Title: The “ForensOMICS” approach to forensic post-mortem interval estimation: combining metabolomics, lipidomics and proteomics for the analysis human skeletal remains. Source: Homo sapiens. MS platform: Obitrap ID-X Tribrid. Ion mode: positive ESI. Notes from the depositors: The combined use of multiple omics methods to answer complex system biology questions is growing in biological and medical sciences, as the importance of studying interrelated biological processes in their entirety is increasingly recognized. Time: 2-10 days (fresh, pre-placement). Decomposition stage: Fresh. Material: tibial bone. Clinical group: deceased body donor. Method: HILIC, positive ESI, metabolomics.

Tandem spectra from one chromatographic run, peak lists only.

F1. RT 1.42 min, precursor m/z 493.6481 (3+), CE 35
strong (>30%): 133.0850 147.3397 147.3482 147.3565 147.3661 147.3736 173.4612 177.1112 332.7905 446.3503 471.7950 476.9571 860.4507
medium (5-30%): 129.4425 139.5101 144.1160 147.3908 175.2104

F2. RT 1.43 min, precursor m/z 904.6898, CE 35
strong (>30%): 98.0369 101.9191 107.1145 133.0851 134.0882 142.0904 177.1113 189.8836 297.8801 300.7730 324.4009 656.1533 819.8915

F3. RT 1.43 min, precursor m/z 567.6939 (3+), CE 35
strong (>30%): 173.4548 173.4641 177.1113
medium (5-30%): 143.5530 149.1486 157.9676 182.6758 209.8956 235.4578 249.2756 252.2689 331.5554 390.3813 666.9576 1302.3259

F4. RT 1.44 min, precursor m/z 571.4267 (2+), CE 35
strong (>30%): 133.0852 173.4563 173.4664 177.1110
medium (5-30%): 206.4472 221.1377 252.1879 264.5808 428.7643 535.8290 553.6227 563.4131 574.4389 695.8468 716.4739 839.0298 905.6900 949.7323

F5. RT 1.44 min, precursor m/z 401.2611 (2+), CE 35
strong (>30%): 173.4591
medium (5-30%): 89.0591 109.0432 114.3084 120.9155 133.0851 140.4285 196.5086 235.1620 241.0726 289.3145 296.5618 318.5228 403.9407 479.3157 644.6236 729.7294 782.4102

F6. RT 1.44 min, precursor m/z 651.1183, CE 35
strong (>30%): 89.0592 96.9452 133.0853 177.1115 215.9597 439.1186 629.6031 636.8433

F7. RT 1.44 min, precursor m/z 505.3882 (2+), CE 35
strong (>30%): 133.0851 173.4630 177.1112
medium (5-30%): 161.3327 173.4536 199.1234 221.1370 286.2242 305.9720 332.5529 362.2201 424.2971 435.2180 437.4409 459.7511 503.3057 591.3589 875.9688

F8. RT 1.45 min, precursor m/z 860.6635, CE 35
strong (>30%): 111.9919 117.1543 133.0851 133.9042 151.8225

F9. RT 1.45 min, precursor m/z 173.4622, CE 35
strong (>30%): 173.4606
medium (5-30%): 51.0138 54.2879 65.4493 71.1577 72.9644 96.3206 104.1530 159.9737

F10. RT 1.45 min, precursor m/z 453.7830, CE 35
strong (>30%): 83.0517 89.0591 119.0834 302.2144 326.2849 330.9307 336.8011 395.3613 433.5158

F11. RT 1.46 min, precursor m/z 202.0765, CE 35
strong (>30%): 202.0769
medium (5-30%): 173.4586
weak (<5%): 72.7523 73.3325 74.6896 76.2031 83.6845 88.5420 91.0560 92.7711 158.9478

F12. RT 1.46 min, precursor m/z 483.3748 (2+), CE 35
strong (>30%): 133.0850 173.4639 177.1113 356.4737 562.6987 948.7097
medium (5-30%): 156.4907 159.4541 171.1779 173.4570 202.2300 219.7268 223.1007 242.2152 283.1736 284.1772 290.9479 335.4877

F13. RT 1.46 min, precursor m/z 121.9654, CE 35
strong (>30%): 79.0611 94.0647 109.8788

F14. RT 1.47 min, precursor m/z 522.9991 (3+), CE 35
strong (>30%): 133.0851 173.4588 177.1110
medium (5-30%): 131.5176 155.0978 170.1283 181.1300 199.1238 221.1377 234.5136 239.7793 265.1633 309.1885 407.0715 469.5995 619.8782 733.5074 896.4920

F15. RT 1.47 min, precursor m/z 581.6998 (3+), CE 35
strong (>30%): 173.4566 173.4661 177.1109 221.1374 282.2778 537.5324
medium (5-30%): 161.6664 214.6595 227.2608 266.6046 299.3054 373.1464 506.6961 1132.5869 1282.8921

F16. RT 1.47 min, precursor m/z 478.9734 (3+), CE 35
strong (>30%): 133.0851 147.3388 147.3472 147.3574 147.3671 147.3774 173.4568 173.4648 177.1111 187.0305 209.7712 212.9971 228.0388 311.1950 342.4240 426.0942 550.0457 954.4210

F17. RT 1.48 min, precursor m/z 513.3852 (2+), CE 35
strong (>30%): 133.0851 142.9624 147.3412 147.3500 147.3594 147.3688 169.6742 170.5520 173.4625 177.1107 344.7963 380.8930 419.7367 429.1983 432.0006 451.8699 606.8244 718.3491

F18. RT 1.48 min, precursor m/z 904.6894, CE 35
strong (>30%): 94.9004 105.9762 106.9754 115.8647 119.9657 128.0303 133.0851 184.8972 212.8540 308.8360 319.2157 320.0541 357.2486 401.1364 895.2702

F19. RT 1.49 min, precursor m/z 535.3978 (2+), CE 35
strong (>30%): 173.4587
medium (5-30%): 133.0851 162.7252 173.4679 177.1115 178.2475 182.4192 199.9650 224.0408 229.5083 255.7166 268.6688 289.7531 362.5934 610.3584 814.7576 827.3533 860.4048

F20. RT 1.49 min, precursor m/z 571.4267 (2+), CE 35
strong (>30%): 133.0852 173.4627
medium (5-30%): 141.9664 167.4573 173.4536 177.1108 197.4879 197.8802 198.2390 221.1374 252.4423 321.9162 327.7241 520.5798 563.4148 577.4248 644.1158 1072.3644

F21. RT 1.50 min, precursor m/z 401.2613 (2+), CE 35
strong (>30%): 89.0592 133.0852 173.4544 173.4647 644.2109
medium (5-30%): 116.8038 128.5070 129.7083 135.5347 144.9029 151.5165 161.5448 191.2745 242.5981 408.5260 458.3246 580.6380 761.4349

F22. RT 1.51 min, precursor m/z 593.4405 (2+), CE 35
strong (>30%): 133.0851 173.4566 173.4657
medium (5-30%): 116.6161 126.9321 134.0515 148.3190 152.8668 161.8306 161.9371 217.4269 268.8013 292.7952 452.1885 863.8361

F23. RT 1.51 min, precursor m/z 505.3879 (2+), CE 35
strong (>30%): 133.0852 173.4602 177.1113
medium (5-30%): 102.0670 107.4402 117.1653 123.7838 132.2822 140.1282 140.8980 173.4515 199.1243 221.1371 283.9661 289.6412 306.5006 362.2205 635.3860

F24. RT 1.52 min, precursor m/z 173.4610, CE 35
strong (>30%): 173.4633
medium (5-30%): 53.6714 55.9567 59.3622 80.5245 106.7127 124.9835 143.7537 156.6454

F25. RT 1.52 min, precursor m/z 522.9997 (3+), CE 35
strong (>30%): 133.0852 173.4560 173.4646
medium (5-30%): 142.9690 159.5781 177.6710 184.9688 199.1241 209.2605 227.8448 239.1451 390.0010 466.5240 664.4526 820.7234 1049.8751

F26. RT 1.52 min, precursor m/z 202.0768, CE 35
strong (>30%): 202.0767
weak (<5%): 71.0232 72.9815 74.1078 74.9095 85.9650 93.8884 180.0445

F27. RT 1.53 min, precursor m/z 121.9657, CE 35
strong (>30%): 80.0490 94.0647

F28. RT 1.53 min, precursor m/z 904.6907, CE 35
strong (>30%): 118.0665 119.8826 133.0850 141.8210 150.1146 170.8057 174.1859 198.7702 427.3103 696.2881

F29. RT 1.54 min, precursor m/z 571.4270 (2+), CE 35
strong (>30%): 133.0852 173.4584 177.1113
medium (5-30%): 120.6023 126.7716 146.9806 156.0886 176.3126 204.7080 215.8437 221.1378 256.5420 274.9348 290.8436 341.3409 613.9848 626.9064 1067.8566

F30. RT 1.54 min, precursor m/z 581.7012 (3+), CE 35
strong (>30%): 173.4624
medium (5-30%): 146.0932 177.1113 199.1241 282.2778 284.7566 299.3049 306.4331 349.2034 350.6202 537.5331 669.8906 699.4138 904.9650 910.6205 1190.8497 1286.2222 1686.6688

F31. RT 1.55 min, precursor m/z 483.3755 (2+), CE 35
strong (>30%): 133.0851 173.4554 173.4646
medium (5-30%): 134.1088 148.3228 151.9239 166.6619 176.2665 177.1114 180.5710 180.7609 189.8858 203.0044 243.3428 248.4763 307.8515 340.2074 348.6463

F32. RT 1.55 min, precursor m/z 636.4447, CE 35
strong (>30%): 87.0437 89.0592 133.0853 143.8158 271.1147 300.7535
medium (5-30%): 129.9484 155.0983 175.0188 316.8590 321.0338 343.7336 443.0575

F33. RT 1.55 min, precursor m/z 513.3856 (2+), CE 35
strong (>30%): 133.0852 173.4554 173.4649
medium (5-30%): 115.8244 121.2101 147.7123 200.0679 210.0606 235.8149 419.1978 489.9932 541.8315 555.7196 685.9189 766.6265 841.2061 950.5220 983.1320

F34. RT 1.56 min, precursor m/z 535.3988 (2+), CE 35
strong (>30%): 133.0851 136.3680 147.3256 147.3350 147.3446 147.3538 147.3637 147.3735 173.4595 177.1114 221.1383 271.4160 331.6369 346.4201 368.6276 397.1688 689.4448 833.2597

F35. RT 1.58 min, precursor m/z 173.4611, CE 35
strong (>30%): 173.4605
medium (5-30%): 51.7223 52.9219 53.0643 55.6318 55.6338 58.5405 79.2300 89.2390 92.1659 113.4615 161.7489

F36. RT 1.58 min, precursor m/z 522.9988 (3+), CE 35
strong (>30%): 133.0850 173.4565 173.4660
medium (5-30%): 155.0977 177.1112 185.8658 221.1372 228.6610 239.3743 274.1016 278.1365 578.1247 600.4741 743.2499 1200.0548 1330.4673 1343.9380 1450.0342

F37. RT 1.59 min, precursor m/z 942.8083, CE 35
strong (>30%): 95.0850 170.1883 209.8109 220.1646 277.2146 358.3767 411.8223 597.4855 599.5030 601.5120 615.4961 733.1739 879.7372 907.7666
medium (5-30%): 114.0966 116.1388 116.8627 175.0524

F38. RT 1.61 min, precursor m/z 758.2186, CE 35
strong (>30%): 299.0602 359.0271 429.0872 503.1056
medium (5-30%): 91.0567 149.0439 167.0544 221.0830 225.0416 239.0933 281.0500 283.0291 285.0081 341.0165 344.9753 355.0685 415.0357 758.2176

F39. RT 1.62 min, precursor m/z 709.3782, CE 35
strong (>30%): 440.2090 495.2685 496.2717 552.3344 608.3970 664.4602
medium (5-30%): 327.0793 328.0829 383.1431 384.1465 439.2055 551.3310 607.3939 663.4568
weak (<5%): 496.2090 496.2286 664.3600 664.3903

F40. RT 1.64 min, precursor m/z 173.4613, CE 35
strong (>30%): 54.9068 70.9524 82.8974 145.0548

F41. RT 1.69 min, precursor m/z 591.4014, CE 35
strong (>30%): 85.0199 89.0593 133.0852 259.7372 295.2944 410.9132 456.8553 475.4759

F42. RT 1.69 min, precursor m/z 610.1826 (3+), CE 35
strong (>30%): 343.3194 355.0687 593.4953 610.1809
medium (5-30%): 173.4585 239.0937 285.0084 285.2773 299.0603 373.0798 415.0350 418.9937
weak (<5%): 149.0439 167.0543 241.2151 344.9748 371.1007 489.0538

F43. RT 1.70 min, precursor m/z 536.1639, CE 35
strong (>30%): 299.0604
medium (5-30%): 73.0463 89.0591 91.0567 149.0440 167.0545 225.0415 239.0938 262.2514 281.0500 283.0289 344.9753 359.0276 415.0356 503.1060
weak (<5%): 71.0851 85.1005 133.0851

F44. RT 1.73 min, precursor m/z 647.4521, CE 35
strong (>30%): 647.4511
medium (5-30%): 116.1124 117.0903 131.1303 186.1259 233.8813 513.7897

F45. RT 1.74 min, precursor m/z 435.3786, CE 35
strong (>30%): 71.0852 89.0592 109.9105 140.8244 151.8844 400.7757

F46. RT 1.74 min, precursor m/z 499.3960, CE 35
strong (>30%): 95.0669 99.8854 133.1005 149.0955 177.9283 193.0888 333.1673 374.8417

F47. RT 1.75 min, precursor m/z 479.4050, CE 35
strong (>30%): 72.0634 84.8765 89.0592 133.0853 155.9158 213.2263 444.5190 450.7852

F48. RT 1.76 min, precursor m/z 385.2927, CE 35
strong (>30%): 385.2918
medium (5-30%): 68.8818 74.0690 81.0693 116.8739 242.1353 254.2461 263.7424 269.7210 324.3251
weak (<5%): 64.0638

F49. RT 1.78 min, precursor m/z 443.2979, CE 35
strong (>30%): 76.8825 116.8726 169.8723 327.3215 371.6936 443.2977

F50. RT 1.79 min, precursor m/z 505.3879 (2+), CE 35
strong (>30%): 133.0852 173.4612 177.1113 362.2211
medium (5-30%): 117.0902 155.0983 199.1242 221.1372 243.1503 265.1631 341.3411 362.7225 503.3051 547.3318 591.3579 635.3815 652.4079 860.6694

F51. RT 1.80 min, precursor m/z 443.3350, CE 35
strong (>30%): 443.3332
medium (5-30%): 76.9217 80.0208 83.9969 107.9165 119.8762 164.8193 167.9807 229.7403 273.1964 336.7272

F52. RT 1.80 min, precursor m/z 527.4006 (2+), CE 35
strong (>30%): 133.0852 177.1112 384.2349
medium (5-30%): 102.0669 117.0903 155.0982 199.1244 221.1374 243.1503 341.3401 503.3054 510.4063 518.8873 547.3309 591.3565 679.4082 696.4350 816.6391

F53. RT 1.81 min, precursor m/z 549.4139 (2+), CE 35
strong (>30%): 133.0852 177.1113 221.1374
medium (5-30%): 117.0904 173.4558 173.4656 199.1241 243.1504 265.1636 341.3407 353.2161 406.2476 591.3563 635.3821 652.4097 679.4078 696.4364 860.6644

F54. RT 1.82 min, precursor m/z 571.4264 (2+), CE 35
strong (>30%): 133.0852 177.1113
medium (5-30%): 117.0904 134.0886 155.0984 173.4622 199.1243 221.1374 265.1630 309.1895 341.3407 428.2589 562.9147 608.3824 635.3840 652.4090 696.4319 740.4629

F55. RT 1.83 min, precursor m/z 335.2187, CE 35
strong (>30%): 335.2178
weak (<5%): 67.0538 81.0694 91.0537 95.0485 107.0484 107.0847 131.0849 220.0879 238.1794 299.1980 317.2096

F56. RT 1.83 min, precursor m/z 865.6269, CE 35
strong (>30%): 865.6169
weak (<5%): 105.0694 107.0233 161.0444 163.2135 168.9182 170.9017 322.2095 367.6721 385.3792 414.4506 447.1994 470.5306 566.5171 657.4760 858.2474

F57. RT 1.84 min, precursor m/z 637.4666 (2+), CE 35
strong (>30%): 133.0852 177.1113 221.1374
medium (5-30%): 117.0903 199.1243 243.1504 265.1636 341.3407 353.2162 385.3670 628.9535 629.4554 740.4624 784.4872 828.5142 872.5404 1036.7699 1037.7716

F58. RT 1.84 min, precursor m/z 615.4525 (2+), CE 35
strong (>30%): 133.0852 173.4588 177.1113
medium (5-30%): 117.0905 155.0989 173.4675 177.1037 207.6378 221.1373 251.6648 349.5914 385.3679 606.9407 635.3804 731.0779 784.4857 811.4819 992.7505

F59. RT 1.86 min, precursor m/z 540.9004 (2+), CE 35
strong (>30%): 133.0852 177.1114 241.2151 327.1997 523.3816
medium (5-30%): 117.0902 147.3516 147.3629 147.3714 173.4597 199.1245 221.1377 351.8400 372.2386 523.4205 591.3591 703.0199 1036.7622

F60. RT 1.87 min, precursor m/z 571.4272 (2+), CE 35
strong (>30%): 133.0852 173.4586 177.1113
medium (5-30%): 117.0903 131.0696 199.1245 221.1372 243.1502 265.1638 353.2161 428.2609 562.9124 652.4091 679.4120 696.4321 815.2760 860.6630 992.7445
